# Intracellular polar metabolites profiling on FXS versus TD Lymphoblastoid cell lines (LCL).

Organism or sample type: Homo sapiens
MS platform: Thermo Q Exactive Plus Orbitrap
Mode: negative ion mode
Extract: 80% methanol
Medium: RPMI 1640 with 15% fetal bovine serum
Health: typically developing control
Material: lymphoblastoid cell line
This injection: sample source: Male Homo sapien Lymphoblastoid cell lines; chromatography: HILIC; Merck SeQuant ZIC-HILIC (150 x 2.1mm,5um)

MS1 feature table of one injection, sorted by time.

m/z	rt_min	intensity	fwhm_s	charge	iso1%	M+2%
314.906	11.46	1.1e5	51	-	-	-
336.888	11.46	6.5e4	42	-	-	-
238.910	11.46	6.2e4	88	-	-	-
412.870	11.46	4.3e4	38	1	8	-
138.066	11.48	7.6e4	4	-	-	-
191.010	11.48	6.6e4	18	-	-	-
136.051	11.51	3.2e5	9	-	-	-
131.082	11.51	1.1e5	19	-	-	-
188.057	11.51	7.0e4	15	-	-	-
196.062	11.51	5.6e4	10	-	-	-
151.062	11.51	5.0e4	15	-	-	-
135.067	11.51	4.6e4	10	-	-	-
80.964	11.53	2.2e5	13	-	-	-
146.054	11.53	5.1e4	9	-	-	-
161.008	11.53	4.7e4	13	-	-	-
159.030	11.53	4.4e4	9	-	-	-
412.883	11.53	4.3e4	36	-	-	-
238.898	11.53	4.3e4	29	1	7	-
91.029	11.55	3.8e5	10	-	-	-
191.028	11.55	5.6e4	9	-	-	-
135.019	11.55	4.7e4	9	-	-	-
104.024	11.55	4.5e4	9	-	-	-
422.088	11.56	1.2e5	10	1	21	3
131.035	11.58	4.1e5	12	-	-	-
130.040	11.58	3.0e5	10	-	-	-
201.078	11.58	1.2e5	22	-	-	-
214.073	11.58	1.1e5	16	-	-	-
190.073	11.58	1.0e5	16	-	-	-
136.961	11.58	8.6e4	96	-	-	-
183.067	11.58	8.4e4	20	-	-	-
191.057	11.58	7.8e4	10	-	-	-
120.019	11.58	7.1e4	16	-	-	-
200.094	11.58	6.9e4	10	-	-	-
140.046	11.58	6.5e4	13	-	-	-
205.073	11.58	6.0e4	9	-	-	-
161.082	11.58	5.3e4	16	-	-	-
239.105	11.58	5.3e4	3	-	-	-
119.060	11.58	5.3e4	9	-	-	-
203.057	11.58	5.2e4	13	-	-	-
211.074	11.58	5.1e4	9	-	-	-
204.089	11.58	4.9e4	9	-	-	-
154.061	11.58	4.8e4	48	-	-	-
156.056	11.58	4.4e4	9	-	-	-
199.062	11.60	4.8e4	15	-	-	-
141.066	11.60	4.2e4	19	-	-	-
122.019	11.63	5.3e4	41	-	-	-
157.116	11.63	4.6e4	9	-	-	-
73.028	11.65	3.4e5	13	-	-	-
108.019	11.68	3.8e5	6	-	-	-
107.024	11.68	3.4e5	16	-	-	-
150.066	11.68	3.3e5	48	-	-	-
110.035	11.68	3.0e5	31	-	-	-
93.008	11.68	2.7e5	6	-	-	-
149.046	11.68	2.6e5	6	-	-	-
111.019	11.68	2.6e5	176	-	-	-
172.062	11.68	2.4e5	16	-	-	-
94.003	11.68	2.0e5	6	-	-	-
138.066	11.68	1.7e5	12	-	-	-
116.024	11.68	1.5e5	16	-	-	-
160.062	11.68	1.2e5	4	-	-	-
228.089	11.68	1.1e5	4	-	-	-
98.035	11.68	9.4e4	6	-	-	-
84.019	11.68	9.1e4	4	-	-	-
176.046	11.68	9.0e4	32	-	-	-
200.057	11.68	8.6e4	16	-	-	-
193.072	11.68	8.6e4	4	-	-	-
165.077	11.68	8.5e4	6	-	-	-
137.046	11.68	8.4e4	4	-	-	-
203.093	11.68	8.3e4	6	-	-	-
115.014	11.68	7.8e4	4	-	-	-
76.003	11.68	7.6e4	4	-	-	-
241.084	11.68	6.2e4	6	-	-	-
126.019	11.68	5.8e4	18	-	-	-
170.046	11.68	5.5e4	13	-	-	-
244.084	11.68	5.0e4	4	-	-	-
153.030	11.68	4.9e4	22	-	-	-
223.074	11.68	4.9e4	4	-	-	-
182.046	11.68	4.7e4	9	-	-	-
227.105	11.68	4.7e4	4	-	-	-
167.057	11.68	4.7e4	36	-	-	-
227.069	11.68	4.4e4	4	-	-	-
141.030	11.68	4.3e4	10	-	-	-
74.023	11.70	2.9e5	70	-	-	-
147.029	11.70	8.6e4	15	-	-	-
157.116	11.72	4.8e4	12	-	-	-
125.899	11.72	4.7e4	23	-	-	-
96.976	11.72	4.3e4	25	-	-	-
160.892	11.75	6.5e4	32	-	-	-
183.138	11.75	4.7e4	63	-	-	-
442.018	11.75	4.3e4	19	1	10	-
122.028	11.77	4.8e4	7	-	-	-
256.004	11.78	2.7e5	15	1	10	7
543.953	11.78	2.3e5	18	1	26	-
131.035	11.80	3.0e5	7	-	-	-
271.473	11.80	5.7e4	18	2	35	-
80.964	11.82	2.1e5	37	-	-	-
157.116	11.82	4.7e4	13	-	-	-
88.039	11.85	3.1e5	12	-	-	-
87.044	11.85	2.5e5	54	-	-	-
157.129	11.85	4.9e4	28	-	-	-
261.008	11.85	4.6e4	27	-	-	-
162.959	11.85	4.4e4	13	-	-	-
136.051	11.87	3.3e5	7	-	-	-
76.003	11.87	6.6e4	4	-	-	-
104.024	11.87	4.6e4	12	-	-	-
237.871	11.89	9.9e4	38	-	-	-
238.870	11.89	9.7e4	36	-	-	-
159.893	11.89	6.1e4	35	-	-	-
156.894	11.89	5.0e4	32	-	-	-
158.035	11.89	4.6e4	12	-	-	-
579.028	11.90	1.9e5	12	1	18	5
240.871	11.92	1.3e5	44	-	-	-
234.872	11.92	9.2e4	32	-	-	-
162.893	11.92	7.9e4	39	-	-	-
239.871	11.92	7.1e4	23	-	-	-
242.873	11.92	6.9e4	25	-	-	-
157.116	11.92	4.8e4	23	-	-	-
236.870	11.92	5.3e4	35	-	-	-
131.035	11.94	4.2e5	7	-	-	-
386.034	11.97	4.6e4	12	-	-	-
132.029	11.99	4.7e4	29	-	-	-
157.129	11.99	4.4e4	12	-	-	-
118.950	12.02	6.5e4	95	-	-	-
160.051	12.04	1.7e5	26	-	-	-
144.056	12.04	1.6e5	25	-	-	-
119.024	12.04	1.6e5	18	-	-	-
150.030	12.04	1.2e5	25	-	-	-
147.030	12.04	6.9e4	20	-	-	-
278.891	12.04	4.8e4	41	-	-	-
189.041	12.04	4.4e4	7	-	-	-
218.068	12.04	4.4e4	7	-	-	-
133.051	12.07	3.9e5	23	-	-	-
157.051	12.07	3.6e5	23	-	-	-
118.040	12.07	3.4e5	23	-	-	-
175.062	12.07	3.0e5	25	-	-	-
147.067	12.07	2.4e5	23	-	-	-
162.066	12.07	2.4e5	25	-	-	-
189.078	12.07	2.0e5	25	-	-	-
187.062	12.07	1.8e5	26	-	-	-
202.073	12.07	1.8e5	23	-	-	-
173.046	12.07	1.6e5	23	-	-	-
146.071	12.07	1.6e5	25	-	-	-
146.035	12.07	1.5e5	18	-	-	-
164.046	12.07	1.4e5	25	-	-	-
152.046	12.07	1.4e5	41	-	-	-
216.089	12.07	1.3e5	23	-	-	-
123.019	12.07	1.2e5	25	-	-	-
184.062	12.07	1.2e5	23	-	-	-
133.040	12.07	1.2e5	9	-	-	-
138.066	12.07	1.2e5	10	-	-	-
158.046	12.07	1.1e5	25	-	-	-
135.030	12.07	1.1e5	18	-	-	-
213.089	12.07	1.0e5	19	-	-	-
166.061	12.07	1.0e5	9	-	-	-
174.067	12.07	8.9e4	25	-	-	-
161.082	12.07	8.2e4	16	-	-	-
203.093	12.07	7.0e4	9	-	-	-
165.077	12.07	7.0e4	7	-	-	-
135.019	12.07	6.9e4	9	-	-	-
204.089	12.07	6.6e4	10	-	-	-
158.072	12.07	6.2e4	6	-	-	-
226.073	12.07	5.7e4	7	-	-	-
169.051	12.07	5.7e4	9	-	-	-
176.057	12.07	5.6e4	7	-	-	-
159.030	12.07	5.5e4	9	-	-	-
230.105	12.07	5.1e4	8	-	-	-
121.040	12.09	4.3e5	124	-	-	-
186.078	12.09	3.2e5	25	-	-	-
87.007	12.09	2.4e5	38	-	-	-
271.999	12.09	2.2e5	20	1	10	-
177.077	12.09	1.9e5	23	-	-	-
139.050	12.09	1.2e5	26	-	-	-
160.062	12.09	1.0e5	25	-	-	-
135.055	12.09	1.0e5	25	-	-	-
151.050	12.09	8.4e4	42	-	-	-
96.055	12.09	7.2e4	41	-	-	-
213.078	12.09	5.3e4	26	-	-	-
157.129	12.09	4.7e4	7	-	-	-
216.915	12.09	4.6e4	34	-	-	-
154.061	12.09	4.6e4	10	-	-	-
225.089	12.11	1.0e5	10	1	4	-
196.062	12.11	9.3e4	13	-	-	-
243.100	12.11	6.6e4	10	-	-	-
232.084	12.11	6.1e4	3	-	-	-
229.084	12.11	5.9e4	10	-	-	-
242.105	12.11	5.4e4	10	-	-	-
230.068	12.11	5.1e4	10	-	-	-
148.061	12.11	4.9e4	9	-	-	-
227.105	12.11	4.7e4	3	-	-	-
253.085	12.11	4.3e4	9	-	-	-
91.029	12.16	1.9e5	4	-	-	-
122.032	12.19	6.5e4	42	-	-	-
74.992	12.21	2.4e5	6	-	-	-
91.029	12.24	1.8e5	4	-	-	-
157.116	12.26	4.9e4	12	-	-	-
125.899	12.28	7.0e4	7	-	-	-
157.129	12.28	4.2e4	12	-	-	-
131.035	12.31	1.7e5	15	-	-	-
136.862	12.31	4.4e4	45	-	-	-
260.893	12.31	4.3e4	40	-	-	-
136.051	12.36	2.2e5	10	-	-	-
122.034	12.36	2.2e5	4	-	-	-
88.039	12.38	3.1e5	12	-	-	-
94.003	12.38	7.4e4	12	-	-	-
193.123	12.38	4.8e4	34	-	-	-
134.071	12.41	4.7e4	16	-	-	-
157.129	12.41	4.5e4	9	-	-	-
125.899	12.45	4.9e4	12	-	-	-
122.035	12.48	4.2e5	13	-	-	-
91.029	12.48	3.4e5	19	-	-	-
80.964	12.48	2.2e5	41	-	-	-
107.024	12.48	2.1e5	22	-	-	-
110.024	12.48	1.7e5	13	-	-	-
146.071	12.48	1.1e5	12	-	-	-
145.097	12.48	1.1e5	28	-	-	-
214.073	12.48	9.3e4	16	-	-	-
135.055	12.48	8.5e4	10	-	-	-
116.024	12.48	8.2e4	19	-	-	-
178.061	12.48	7.8e4	4	-	-	-
228.089	12.48	7.8e4	6	-	-	-
138.066	12.48	7.5e4	20	-	-	-
120.019	12.48	7.5e4	23	-	-	-
210.078	12.48	6.9e4	20	-	-	-
205.073	12.48	6.9e4	12	-	-	-
159.030	12.48	6.5e4	4	-	-	-
193.072	12.48	6.4e4	9	-	-	-
200.094	12.48	6.1e4	9	-	-	-
183.067	12.48	6.1e4	9	-	-	-
225.089	12.48	5.9e4	6	-	-	-
148.061	12.48	5.5e4	23	-	-	-
108.055	12.48	5.4e4	29	-	-	-
211.073	12.48	5.4e4	12	-	-	-
232.084	12.48	5.4e4	4	-	-	-
176.057	12.48	5.3e4	9	-	-	-
165.077	12.48	5.0e4	12	-	-	-
200.057	12.48	5.0e4	20	-	-	-
162.030	12.48	4.4e4	10	-	-	-
191.093	12.48	4.4e4	16	-	-	-
241.084	12.48	4.4e4	10	-	-	-
157.115	12.50	4.9e4	7	-	-	-
116.927	12.53	2.2e5	26	-	-	-
98.966	12.55	4.1e5	110	-	-	-
88.039	12.55	3.6e5	10	-	-	-
131.035	12.55	2.5e5	9	-	-	-
418.041	12.55	6.1e4	11	-	-	-
196.061	12.55	5.8e4	15	-	-	-
462.004	12.55	4.8e4	15	-	-	-
151.039	12.55	4.3e4	85	-	-	-
136.051	12.58	1.9e5	6	-	-	-
209.009	12.58	5.4e4	13	-	-	-
440.022	12.58	9.4e4	13	1	14	-
284.041	12.58	5.3e4	10	1	14	-
110.024	12.60	2.7e5	7	-	-	-
159.527	12.60	2.1e5	9	-	-	-
447.943	12.60	6.3e4	10	1	13	41
122.019	12.60	4.9e4	12	-	-	-
122.028	12.60	4.7e4	6	-	-	-
445.942	12.60	4.7e4	9	-	-	-
444.943	12.60	4.6e4	9	-	-	-
419.988	12.61	1.9e5	8	1	21	-
342.044	12.63	2.1e5	13	-	-	-
87.007	12.63	2.0e5	31	-	-	-
216.051	12.63	1.1e5	13	-	-	-
125.899	12.63	4.7e4	7	-	-	-
94.003	12.65	5.7e4	7	-	-	-
157.129	12.67	4.6e4	15	-	-	-
87.044	12.70	2.5e5	18	-	-	-
91.029	12.70	2.1e5	10	-	-	-
112.936	12.70	4.9e4	10	-	-	-
96.976	12.75	5.4e4	82	-	-	-
157.116	12.77	4.8e4	10	-	-	-
131.035	12.82	2.4e5	6	-	-	-
157.129	12.82	4.7e4	13	-	-	-
94.003	12.87	6.2e4	7	-	-	-
125.899	12.87	4.9e4	9	-	-	-
102.018	12.87	4.3e4	92	-	-	-
136.051	12.89	2.5e5	18	-	-	-
111.019	12.89	2.2e5	91	-	-	-
131.035	12.89	2.1e5	13	-	-	-
138.066	12.89	8.1e4	10	-	-	-
158.046	12.89	6.2e4	9	-	-	-
160.062	12.89	5.8e4	23	-	-	-
188.057	12.89	5.2e4	23	-	-	-
157.116	12.89	5.1e4	10	-	-	-
120.019	12.89	4.9e4	22	-	-	-
210.078	12.89	4.8e4	9	-	-	-
135.030	12.89	4.8e4	10	-	-	-
176.046	12.89	4.5e4	23	-	-	-
157.130	12.92	4.3e4	6	-	-	-
122.032	12.94	5.7e4	15	-	-	-
80.964	12.97	2.1e5	7	-	-	-
125.899	12.97	6.4e4	7	-	-	-
87.044	12.99	2.4e5	7	-	-	-
87.007	12.99	2.1e5	48	-	-	-
116.024	12.99	5.0e4	23	-	-	-
126.055	12.99	4.8e4	77	-	-	-
214.073	12.99	4.4e4	13	-	-	-
73.028	13.01	3.3e5	29	-	-	-
115.039	13.01	3.2e5	242	1	6	-
101.060	13.01	3.1e5	76	-	-	-
172.957	13.01	1.1e5	38	-	-	-
157.116	13.01	5.0e4	23	-	-	-
271.082	13.01	4.9e4	19	-	-	-
131.082	13.04	2.4e5	23	-	-	-
208.934	13.04	5.2e4	32	-	-	-
132.029	13.04	4.6e4	17	-	-	-
195.086	13.06	9.5e4	23	-	-	-
87.044	13.09	2.5e5	23	-	-	-
134.046	13.09	2.0e5	31	-	-	-
293.064	13.09	6.0e4	23	-	-	-
404.105	13.09	5.6e4	20	1	14	-
157.129	13.09	4.7e4	16	-	-	-
88.039	13.11	3.5e5	16	-	-	-
73.028	13.11	3.3e5	54	-	-	-
136.051	13.11	3.0e5	7	-	-	-
74.992	13.11	2.7e5	61	-	-	-
138.066	13.11	8.9e4	23	-	-	-
94.003	13.11	7.5e4	4	-	-	-
158.046	13.11	4.8e4	13	-	-	-
200.094	13.11	4.4e4	25	-	-	-
154.061	13.11	4.2e4	26	-	-	-
80.964	13.14	2.2e5	29	-	-	-
131.035	13.14	1.8e5	9	-	-	-
122.019	13.14	5.6e4	20	-	-	-
74.023	13.16	2.9e5	107	-	-	-
122.031	13.16	6.1e4	12	-	-	-
116.079	13.21	2.1e5	96	-	-	-
157.116	13.23	6.0e4	15	-	-	-
78.958	13.26	4.2e5	10	-	-	-
136.051	13.26	2.4e5	4	-	-	-
122.028	13.28	4.7e4	6	-	-	-
157.129	13.28	4.7e4	9	-	-	-
136.051	13.33	4.1e5	15	-	-	-
91.029	13.33	3.6e5	4	-	-	-
131.035	13.33	3.6e5	7	-	-	-
107.024	13.33	1.7e5	25	-	-	-
94.003	13.33	9.4e4	12	-	-	-
193.072	13.33	5.5e4	6	-	-	-
204.089	13.33	4.9e4	10	-	-	-
121.040	13.36	4.0e5	13	-	-	-
177.077	13.36	1.5e5	20	-	-	-
119.024	13.36	1.5e5	7	-	-	-
116.024	13.36	1.1e5	9	-	-	-
184.062	13.36	1.0e5	10	-	-	-
190.073	13.36	9.7e4	18	-	-	-
214.073	13.36	9.6e4	10	-	-	-
178.062	13.36	7.7e4	10	-	-	-
174.067	13.36	7.3e4	9	-	-	-
158.035	13.36	6.5e4	6	-	-	-
200.094	13.36	6.2e4	10	-	-	-
196.062	13.36	6.0e4	13	-	-	-
146.054	13.36	5.9e4	10	-	-	-
199.073	13.36	5.7e4	9	-	-	-
164.082	13.36	5.5e4	12	-	-	-
199.062	13.36	5.4e4	16	-	-	-
174.078	13.36	5.3e4	16	-	-	-
212.094	13.36	5.2e4	10	-	-	-
156.056	13.36	5.2e4	9	-	-	-
157.116	13.36	4.9e4	10	-	-	-
119.060	13.36	4.8e4	19	-	-	-
165.077	13.36	4.6e4	10	-	-	-
177.041	13.36	4.6e4	18	-	-	-
142.040	13.36	4.5e4	10	-	-	-
99.080	13.38	4.3e4	101	-	-	-
74.992	13.40	2.4e5	9	-	-	-
78.958	13.43	3.7e5	6	-	-	-
131.035	13.43	1.6e5	6	-	-	-
114.933	13.43	4.7e4	42	-	-	-
159.030	13.43	4.2e4	7	-	-	-
74.992	13.48	2.6e5	9	-	-	-
94.992	13.48	2.3e5	73	-	-	-
91.029	13.50	3.5e5	6	-	-	-
100.984	13.50	2.6e5	251	-	-	-
140.046	13.50	1.0e5	6	-	-	-
158.943	13.50	9.7e4	228	-	-	-
98.035	13.50	5.0e4	7	-	-	-
102.018	13.50	4.8e4	12	-	-	-
153.030	13.50	4.7e4	19	-	-	-
157.116	13.50	4.7e4	9	-	-	-
229.084	13.50	4.4e4	4	-	-	-
125.899	13.53	4.8e4	9	-	-	-
157.129	13.53	4.7e4	19	-	-	-
87.007	13.57	1.9e5	6	-	-	-
131.035	13.57	1.8e5	6	-	-	-
122.019	13.57	4.3e4	18	-	-	-
101.060	13.60	2.8e5	39	-	-	-
157.116	13.62	4.6e4	6	-	-	-
121.040	13.65	4.3e5	9	-	-	-
134.035	13.65	4.1e5	10	-	-	-
92.024	13.65	3.6e5	13	-	-	-
159.067	13.65	3.0e5	12	-	-	-
124.050	13.65	2.3e5	13	-	-	-
93.008	13.65	2.1e5	12	-	-	-
149.046	13.65	1.9e5	10	-	-	-
160.051	13.65	1.8e5	9	-	-	-
198.078	13.65	1.5e5	9	-	-	-
216.089	13.65	1.4e5	9	-	-	-
133.040	13.65	1.2e5	9	-	-	-
150.030	13.65	1.2e5	13	-	-	-
214.073	13.65	1.1e5	9	-	-	-
